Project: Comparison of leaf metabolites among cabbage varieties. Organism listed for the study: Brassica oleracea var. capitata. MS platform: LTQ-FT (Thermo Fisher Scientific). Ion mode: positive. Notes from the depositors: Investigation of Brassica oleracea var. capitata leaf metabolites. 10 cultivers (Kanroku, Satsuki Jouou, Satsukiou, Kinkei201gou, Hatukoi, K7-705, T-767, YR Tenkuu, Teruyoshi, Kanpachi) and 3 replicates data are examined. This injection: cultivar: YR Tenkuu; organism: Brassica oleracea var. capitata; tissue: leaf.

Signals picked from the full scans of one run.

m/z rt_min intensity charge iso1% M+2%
425.596 23.30 2.5e4 - - -
381.035 23.30 2.4e4 - - -
1188.031 23.30 2.3e4 - - -
532.183 23.30 2.3e4 - - -
532.166 23.30 2.0e4 - - -
773.289 23.30 1.3e4 - - -
469.347 23.30 7.4e3 - - -
1363.513 23.35 2.1e4 - - -
944.381 23.41 3.4e4 1 47 -
688.234 23.41 2.8e4 - - -
381.035 23.41 2.7e4 - - -
336.105 23.41 2.3e4 - - -
353.126 23.41 2.3e4 - - -
711.137 23.41 2.1e4 - - -
336.100 23.41 1.9e4 - - -
381.165 23.41 1.8e4 - - -
380.037 23.41 1.6e4 - - -
223.539 23.41 1.2e4 - - -
559.341 23.41 5.4e3 - - -
612.207 23.43 2.3e4 - - -
713.135 23.43 2.3e4 - - -
408.071 23.43 1.6e4 - - -
812.417 23.43 1.4e4 - - -
391.035 23.43 1.1e4 - - -
379.044 23.43 1.0e4 - - -
1101.764 23.43 7.3e3 - - -
469.339 23.43 7.0e3 - - -
224.185 23.46 2.0e4 - - -
308.000 23.50 1.4e4 - - -
198.185 23.50 1.3e4 - - -
266.228 23.50 8.2e3 - - -
381.027 23.50 5.6e3 - - -
249.206 23.53 1.7e4 - - -
811.902 23.58 1.3e4 - - -
377.046 23.58 9.6e3 - - -
376.021 23.58 7.0e3 - - -
545.943 23.58 5.8e3 - - -
223.534 23.58 5.0e3 - - -
492.207 23.61 3.0e4 - - -
551.852 23.61 1.4e4 - - -
